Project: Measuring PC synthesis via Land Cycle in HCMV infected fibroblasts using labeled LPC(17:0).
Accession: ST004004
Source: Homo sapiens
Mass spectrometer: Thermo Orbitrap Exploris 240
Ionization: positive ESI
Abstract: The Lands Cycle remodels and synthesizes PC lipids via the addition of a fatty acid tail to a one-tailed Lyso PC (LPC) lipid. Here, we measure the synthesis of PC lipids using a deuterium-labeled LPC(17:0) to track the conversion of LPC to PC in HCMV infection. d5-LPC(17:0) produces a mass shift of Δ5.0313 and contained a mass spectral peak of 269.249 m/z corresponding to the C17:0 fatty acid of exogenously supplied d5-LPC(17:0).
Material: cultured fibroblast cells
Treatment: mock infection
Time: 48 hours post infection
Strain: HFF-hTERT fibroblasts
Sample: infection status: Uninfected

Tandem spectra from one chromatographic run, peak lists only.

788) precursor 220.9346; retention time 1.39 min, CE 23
# abundant, >30%
90.9767
# less abundant, 5-30%
165.0547; 163.1126; 127.9373

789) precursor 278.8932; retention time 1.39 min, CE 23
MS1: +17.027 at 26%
# abundant, >30%
184.9906; 171.1030; 135.0470; 80.9479

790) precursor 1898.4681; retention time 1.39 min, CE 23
# abundant, >30%
548.6945; 468.2980; 351.7656; 175.2628

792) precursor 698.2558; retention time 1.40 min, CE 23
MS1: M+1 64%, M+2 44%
# abundant, >30%
674.1709; 525.2412; 524.3312; 413.2546; 369.1225; 314.0275; 299.0620; 295.1033; 263.9073; 259.7873; 239.0948; 234.2225; 210.2291; 148.0958; 79.9028

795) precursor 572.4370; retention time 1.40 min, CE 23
# abundant, >30%
456.2596; 316.9484; 188.0979; 120.8820; 69.0590

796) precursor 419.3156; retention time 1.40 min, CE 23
# abundant, >30%
293.9778; 136.2939; 129.5217; 90.6746; 87.6311; 69.9933; 63.4334; 58.9447; 50.7357

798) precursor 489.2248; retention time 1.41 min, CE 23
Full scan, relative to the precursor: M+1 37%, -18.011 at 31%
# abundant, >30%
424.9126; 242.1052; 93.9457; 92.9620; 75.9739

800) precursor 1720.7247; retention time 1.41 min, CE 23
# abundant, >30%
1570.4424; 662.5601; 292.6409; 237.8897; 156.6961

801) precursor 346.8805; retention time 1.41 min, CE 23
# abundant, >30%
190.0443; 133.8734; 60.0467; 53.0774

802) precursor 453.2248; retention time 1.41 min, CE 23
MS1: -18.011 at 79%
# abundant, >30%
453.2241; 363.7921
# less abundant, 5-30%
404.4348; 184.1815; 59.9677

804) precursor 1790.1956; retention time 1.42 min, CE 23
# abundant, >30%
1520.6202; 801.0346; 535.3706; 404.2405; 396.0999; 383.0342; 365.0263; 329.9533; 209.0765

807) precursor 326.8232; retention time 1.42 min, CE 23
# abundant, >30%
291.9039; 222.4046; 143.8561; 114.1884; 88.5149; 88.1317; 85.3412; 74.6989; 60.5847; 55.2777

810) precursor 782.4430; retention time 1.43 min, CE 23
# abundant, >30%
606.5699; 550.6077; 548.6100; 490.6519; 488.6550; 432.6936; 430.6963
# less abundant, 5-30%
666.5242; 608.5673; 604.5715; 546.6139; 434.6903; 428.7003; 374.7350; 372.7383; 316.7769; 314.7793; 258.8182; 256.8209; 254.8227; 198.8625; 196.8656

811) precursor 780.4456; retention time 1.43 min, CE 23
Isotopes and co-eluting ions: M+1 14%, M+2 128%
# abundant, >30%
548.6103; 546.6143; 490.6525; 488.6554; 432.6938; 430.6963; 428.6999
# less abundant, 5-30%
664.5270; 606.5685; 604.5748; 544.6205; 486.6605; 374.7357; 372.7377; 370.7411; 314.7796; 312.7829; 256.8208; 254.8236; 196.8648; 82.9450
# low abundance, <5%
258.8179

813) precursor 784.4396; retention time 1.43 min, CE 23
# abundant, >30%
608.5662; 550.6067; 548.6109; 490.6524; 434.6902; 432.6934; 430.6969; 374.7346; 256.8204
# less abundant, 5-30%
668.5214; 610.5626; 606.5671; 552.6060; 488.6540; 436.6884; 376.7314; 372.7380; 316.7764; 314.7791; 258.8187; 254.8240; 198.8627

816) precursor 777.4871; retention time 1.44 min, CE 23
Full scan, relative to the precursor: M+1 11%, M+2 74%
# abundant, >30%
718.7036; 604.5714; 546.6142; 544.6168; 488.6564; 486.6595; 430.6964; 428.6996; 343.0709; 306.7541; 279.7064; 271.7207; 254.8242
# less abundant, 5-30%
440.3782; 420.0390; 409.3127; 306.7763; 251.3138; 147.9840

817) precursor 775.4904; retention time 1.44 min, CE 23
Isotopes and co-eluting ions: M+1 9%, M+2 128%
# abundant, >30%
684.2948; 655.4296; 576.6334; 499.3143; 428.7001; 264.8237; 155.9054

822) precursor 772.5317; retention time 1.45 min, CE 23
# abundant, >30%
704.1702; 611.8842; 469.2016; 437.9298; 422.6837; 370.4495; 368.2549; 286.0532; 239.0954; 221.0845; 163.8444; 115.9730

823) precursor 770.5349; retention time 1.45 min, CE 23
# abundant, >30%
478.2422; 356.8782; 323.0656; 161.9808; 119.0002; 113.8528; 82.8742

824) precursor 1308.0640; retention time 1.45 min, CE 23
# abundant, >30%
784.4387; 782.4417; 780.4451
# less abundant, 5-30%
960.3111; 958.3130; 956.3181; 786.4373; 778.4489
# low abundance, <5%
1016.2763; 1014.2740; 954.3228; 784.3457; 666.5240; 664.5273

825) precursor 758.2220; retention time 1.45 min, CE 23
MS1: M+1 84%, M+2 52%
# abundant, >30%
503.1070; 429.0880; 415.0374; 359.0280; 355.0699; 299.0618; 281.0505
# less abundant, 5-30%
595.5088; 445.2274; 442.3438; 369.2879; 341.0180; 295.1055; 239.0953; 226.8383; 225.0434; 221.0847; 211.1274; 167.0553; 149.0451; 119.8996; 82.9454

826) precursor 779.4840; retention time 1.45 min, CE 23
# abundant, >30%
548.6119; 546.6125; 490.6522; 488.6549; 432.6947; 430.6971; 428.6999
# less abundant, 5-30%
606.5647; 604.5725; 486.6567; 412.4319; 374.7346; 372.7384; 331.1093; 314.7803; 256.8554; 256.8220; 254.8244; 243.7390; 226.1825

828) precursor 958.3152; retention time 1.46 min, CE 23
# abundant, >30%
784.4401; 782.4407; 668.5200; 666.5252; 664.5274; 608.5645; 606.5687; 550.6067; 548.6099; 546.6152; 490.6533; 432.6919
# less abundant, 5-30%
780.4453; 724.4833; 662.5260; 552.6057; 488.6556; 434.6911; 430.6974; 374.7339; 256.8201; 198.8624

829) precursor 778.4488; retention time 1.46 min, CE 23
# abundant, >30%
604.5715; 546.6131; 544.6166; 488.6555; 486.6588; 430.6962; 428.6996; 370.7405; 254.8234
# less abundant, 5-30%
662.5289; 602.5767; 372.7386; 314.7799; 312.7825; 256.8210; 198.8621; 196.8656
# low abundance, <5%
561.6567; 420.2144; 410.2088; 409.2234; 107.9449

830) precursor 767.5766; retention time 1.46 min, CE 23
# abundant, >30%
684.1304; 552.3799; 451.7693; 351.4207; 324.7971; 319.2227; 239.0597; 106.9363

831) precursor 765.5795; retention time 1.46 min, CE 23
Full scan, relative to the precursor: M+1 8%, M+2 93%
# abundant, >30%
685.2123; 332.2877; 237.2904; 162.9956; 108.0138

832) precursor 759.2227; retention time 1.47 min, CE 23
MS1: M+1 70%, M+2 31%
# abundant, >30%
504.1082; 503.1067; 430.0899; 416.0383; 415.0382; 356.0716; 300.0620; 299.0618
# less abundant, 5-30%
759.2259; 429.0908; 360.0288; 359.0282; 355.0705; 341.0176; 338.0366; 308.1847; 282.0513; 281.0518; 240.0974; 239.0947; 221.0848; 167.0554

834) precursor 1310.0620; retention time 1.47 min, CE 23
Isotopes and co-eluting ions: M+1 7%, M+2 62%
# abundant, >30%
786.4361; 784.4391; 782.4419; 780.4456
# less abundant, 5-30%
1016.2737; 962.3125; 960.3101; 958.3152; 956.3162; 788.4321; 778.4467; 668.5223; 666.5279
# low abundance, <5%
1018.2733; 724.4846

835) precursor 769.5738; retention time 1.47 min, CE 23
# abundant, >30%
289.3564; 283.9528; 186.0386; 142.0127

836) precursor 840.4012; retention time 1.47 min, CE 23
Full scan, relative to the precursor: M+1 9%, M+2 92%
# abundant, >30%
784.4405; 782.4419; 780.4506; 550.6078; 548.6123; 546.6149; 490.6528; 430.6941; 256.8216
# less abundant, 5-30%
666.5248; 608.5680; 606.5685; 488.6554; 432.6935; 428.1379; 312.7829; 258.8185; 254.8250; 202.0657; 198.8625; 196.8649; 138.9067

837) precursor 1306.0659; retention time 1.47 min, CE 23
# abundant, >30%
784.4397; 782.4423; 780.4451; 778.4476
# less abundant, 5-30%
1014.2775; 958.3160; 956.3186; 954.3181; 786.4368; 776.4516; 664.5269
# low abundance, <5%
1012.2816; 788.4352; 666.5273; 662.5308

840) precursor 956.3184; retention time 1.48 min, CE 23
# abundant, >30%
782.4399; 666.5234; 664.5270; 662.5293; 606.5692; 548.6102; 546.6139; 490.6522; 488.6549; 432.6929; 430.6961
# less abundant, 5-30%
780.4471; 724.4849; 722.4878; 608.5664; 604.5720; 550.6092; 544.6151; 428.7003; 372.7369; 256.8210; 254.8243

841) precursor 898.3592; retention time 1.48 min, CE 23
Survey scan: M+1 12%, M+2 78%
# abundant, >30%
780.4464; 606.5706; 550.6079; 548.6108; 546.6129; 490.6519; 488.6571; 432.6928; 430.6974
# less abundant, 5-30%
784.4400; 782.4410; 666.5257; 664.5263; 608.5615; 403.2991; 256.8215; 254.8245; 176.0344; 170.0252; 159.0783; 138.9135; 129.8422

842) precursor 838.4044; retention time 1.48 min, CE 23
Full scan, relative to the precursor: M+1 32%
# abundant, >30%
782.4455; 780.4465; 778.4469; 633.5767; 606.5705; 548.6105; 546.6136; 490.6545; 488.6571; 432.6935; 430.6963; 256.8213; 254.8242; 140.9036; 112.0454
# less abundant, 5-30%
352.7310; 182.1973

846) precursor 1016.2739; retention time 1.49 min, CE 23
# abundant, >30%
784.4378; 782.4403; 724.4824; 668.5219; 666.5237; 664.5276; 608.5656; 606.5701; 550.6063; 548.6104; 546.6163
# less abundant, 5-30%
780.4456; 726.4772; 722.4866; 662.5314; 610.5645; 604.5699; 490.6513; 488.6558; 434.6888; 432.6955; 430.6975

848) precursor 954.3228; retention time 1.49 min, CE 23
# abundant, >30%
664.5281; 662.5298; 606.5693; 604.5706; 548.6116; 546.6141; 488.6545; 430.6973
# less abundant, 5-30%
782.9012; 780.4420; 778.4504; 722.4861; 602.5751; 544.6169; 490.6520; 486.6606; 432.6939; 428.7000; 256.8211; 254.8242; 234.0634; 140.9034

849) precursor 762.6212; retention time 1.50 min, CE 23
# abundant, >30%
754.6724; 749.6455; 713.8464; 433.0869; 431.0872; 420.4627; 417.0364; 199.2462; 172.9718; 155.8895; 132.1727

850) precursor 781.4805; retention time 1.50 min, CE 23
# abundant, >30%
550.6099; 548.6108; 490.6530; 488.6559; 434.6902; 432.6933; 430.6965
# less abundant, 5-30%
778.4482; 608.5656; 606.5682; 546.6118; 374.7330; 372.7375; 370.7420; 314.7793; 258.8182; 256.8209; 254.8245; 189.9581; 173.9968; 144.9509; 82.9450

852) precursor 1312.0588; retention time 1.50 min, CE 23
# abundant, >30%
786.4360; 784.4388; 782.4418
# less abundant, 5-30%
962.3112; 960.3123; 958.3151; 790.4310; 788.4318; 780.4436
# low abundance, <5%
1020.2668; 1018.2756; 956.3195; 668.5245; 666.5267

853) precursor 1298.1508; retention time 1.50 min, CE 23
# abundant, >30%
784.4385; 782.4425; 780.4448
# less abundant, 5-30%
1167.9908; 1016.2665; 1014.2855; 960.3058; 958.3132; 956.3187; 786.4370; 778.4480; 776.4501; 291.0889

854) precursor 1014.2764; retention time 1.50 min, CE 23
# abundant, >30%
782.4425; 780.4466; 666.5269; 664.5281; 662.5306; 606.5693; 548.6106; 546.6134; 430.6952
# less abundant, 5-30%
778.4518; 724.4836; 722.4876; 718.4861; 604.5732; 550.6076; 544.6171; 490.6518; 432.6941; 428.7006; 196.8645; 194.9325; 162.1897

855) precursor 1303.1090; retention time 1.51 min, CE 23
# abundant, >30%
784.4388; 782.4426; 780.4446; 778.4475
# less abundant, 5-30%
1016.2714; 960.3182; 958.3157; 956.3222; 954.3226; 786.4353; 776.4482; 202.0888
# low abundance, <5%
1215.6479; 965.8639; 889.1619; 788.4348; 662.5332; 367.0203; 228.7496; 142.8330

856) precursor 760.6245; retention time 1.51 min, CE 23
# abundant, >30%
505.1059; 503.1062; 431.0874; 429.0870; 417.0341; 355.0707; 301.0598; 300.0623; 299.0618
# less abundant, 5-30%
506.1048; 504.1110; 430.0894; 416.4493; 415.0363; 361.0255; 360.0302; 359.0290; 357.0674; 282.0533; 281.0513; 239.0947; 167.0553

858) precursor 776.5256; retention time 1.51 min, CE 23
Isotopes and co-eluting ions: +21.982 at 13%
# abundant, >30%
544.6160; 486.6586; 428.6999; 370.7401
# less abundant, 5-30%
602.5746; 562.3400; 412.4668; 380.2189; 312.7845; 256.0194; 254.8242; 235.2947; 208.0943; 196.8652; 188.1325; 150.9469

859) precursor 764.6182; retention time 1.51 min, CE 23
# abundant, >30%
675.2852; 473.2890; 358.9035; 324.9588; 202.0656; 83.9476

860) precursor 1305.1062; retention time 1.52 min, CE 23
# abundant, >30%
784.4390; 782.4421; 780.4449; 778.4489
# less abundant, 5-30%
960.3146; 958.3146; 956.3189; 788.4259; 786.4356; 776.4489
# low abundance, <5%
1240.7214; 1112.5441; 1016.2812; 917.3293; 798.1705; 666.5253; 664.5285; 662.5268; 621.3322; 315.7960; 232.9476; 180.8597

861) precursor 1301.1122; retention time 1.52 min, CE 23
# abundant, >30%
782.4428; 780.4459; 778.4478
# less abundant, 5-30%
1106.9956; 1028.3988; 991.0607; 958.3149; 956.3215; 954.3220; 788.4345; 786.4376; 784.4413; 776.4521; 745.4304; 735.6105; 662.5295; 593.1845; 373.0475; 282.9127; 164.9009; 140.9036

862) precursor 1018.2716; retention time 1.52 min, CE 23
# abundant, >30%
786.4385; 784.4408; 782.4434; 726.4817; 668.5198; 666.5231; 664.5286; 608.5672; 552.6058; 550.6094; 548.6096; 432.6944
# less abundant, 5-30%
699.7640; 670.5134; 643.7006; 606.5723; 565.7565; 546.6152; 490.6515; 434.6905; 430.6960; 354.8980

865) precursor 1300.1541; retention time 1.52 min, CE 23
# abundant, >30%
786.4335; 784.4386; 782.4421; 780.4440; 778.4480; 776.4487
# less abundant, 5-30%
960.3113; 958.3152; 956.3201; 954.3231; 952.3208; 950.3190; 797.2131; 788.4379; 498.9727; 301.9119; 298.9112; 251.0803; 200.8601

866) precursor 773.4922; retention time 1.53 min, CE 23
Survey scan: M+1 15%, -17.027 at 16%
# abundant, >30%
478.1929; 336.3040; 295.1036; 288.2210; 286.8416; 228.2352; 207.1801

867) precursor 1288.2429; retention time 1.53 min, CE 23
# abundant, >30%
960.3120; 958.3159; 956.3221; 784.4395; 782.4412; 780.4454; 778.4508
# less abundant, 5-30%
1163.2297; 1125.3779; 1016.2696; 1014.2679; 954.3201; 917.7875; 851.6476; 786.4434; 776.4580; 535.0696; 486.3625; 434.4044; 154.8293

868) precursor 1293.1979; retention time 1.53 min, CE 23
# abundant, >30%
1018.2737; 1016.2745; 1014.2794; 958.3148; 784.4362; 782.4417; 780.4462
# less abundant, 5-30%
1234.9127; 1132.1882; 1102.1930; 1077.2307; 960.3146; 956.3235; 954.3220; 786.4351; 778.4536; 452.1630; 221.0339

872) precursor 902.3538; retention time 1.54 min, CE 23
# abundant, >30%
782.4378; 666.5247; 610.5654; 552.6049; 550.6080; 548.6116; 490.6538; 434.6896; 432.6925; 145.0432
# less abundant, 5-30%
688.6603; 551.5018; 153.9251; 130.1010

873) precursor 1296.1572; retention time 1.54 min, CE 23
# abundant, >30%
784.4401; 782.4401; 780.4441; 778.4476
# less abundant, 5-30%
1156.4280; 964.3124; 962.3159; 960.3071; 958.3162; 956.3234; 954.3141; 786.4398; 776.4512; 491.3000; 488.3653; 322.9640; 280.8625; 191.8374; 167.0473; 157.1318

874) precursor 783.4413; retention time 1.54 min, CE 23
# abundant, >30%
550.6078; 548.6118; 490.6529; 488.6545; 434.6918; 432.6938; 430.6975; 374.7368; 258.8185; 256.8215; 198.8629; 82.9450
# less abundant, 5-30%
608.5683; 428.9545; 398.4585; 308.0939; 254.8237

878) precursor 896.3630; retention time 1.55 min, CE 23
# abundant, >30%
606.5686; 548.6110; 546.6142; 430.6972; 428.7016
# less abundant, 5-30%
780.4422; 778.4455; 604.5721; 490.6557; 488.6581; 432.6953; 349.6738; 332.7487; 285.1792; 262.8629; 241.7308; 208.9220; 94.0486

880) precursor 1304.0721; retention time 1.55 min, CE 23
# abundant, >30%
782.4414; 780.4447; 778.4476
# less abundant, 5-30%
956.3158; 954.3210; 952.3221; 786.4361; 784.4385; 776.4526
# low abundance, <5%
1014.2770; 1012.2790; 788.4333; 720.4911; 664.5271; 662.5311

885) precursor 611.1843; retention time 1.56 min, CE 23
# abundant, >30%
356.0708; 355.0695
# less abundant, 5-30%
611.1852; 478.4122; 374.7334; 300.0621; 299.0617; 281.0512; 268.7655; 258.8176; 256.8203; 239.0953; 221.0843; 134.9474

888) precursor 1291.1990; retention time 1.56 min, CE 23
# abundant, >30%
784.4420; 782.4417; 780.4434; 778.4529
# less abundant, 5-30%
1028.6102; 1024.2605; 1014.2741; 958.3173; 956.3220; 786.4358; 776.4497; 743.3332; 473.3897; 343.7767; 292.3623; 211.1660; 166.1805; 162.0975; 159.0568

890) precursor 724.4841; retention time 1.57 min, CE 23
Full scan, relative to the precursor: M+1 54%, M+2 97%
# abundant, >30%
490.6521; 432.6936; 430.6957; 374.7345; 372.7374; 258.8174; 256.8206; 254.8236
# less abundant, 5-30%
550.6077; 548.6093; 508.2425; 492.6505; 488.6550; 458.8783; 434.6910; 376.7304; 316.7764; 314.7799; 198.8621; 196.8669; 84.8738; 80.9479

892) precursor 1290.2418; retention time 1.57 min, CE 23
# abundant, >30%
960.3111; 958.3160; 956.3209; 786.4357; 784.4364; 782.4423; 780.4437; 778.4526
# less abundant, 5-30%
1020.2664; 1016.2664; 1014.2698; 962.3095; 954.3199; 952.3221; 835.6164; 776.4527; 512.3727; 319.1680; 202.0657; 194.0464

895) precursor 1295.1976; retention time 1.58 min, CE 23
# abundant, >30%
1018.2716; 1016.2737; 958.3196; 786.4359; 784.4427; 782.4417; 780.4459; 778.4508
# less abundant, 5-30%
1136.9371; 1136.1775; 1020.2710; 1014.2734; 1010.2852; 962.3066; 960.3141; 956.3181; 954.3192; 802.1110; 776.4504; 640.0313; 390.2899; 183.0997

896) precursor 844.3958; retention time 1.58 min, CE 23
# abundant, >30%
842.0477; 784.4377; 782.4458; 610.5619; 550.6053; 492.6511; 490.6531; 434.6920; 432.6906; 325.7878; 197.0051; 113.8377
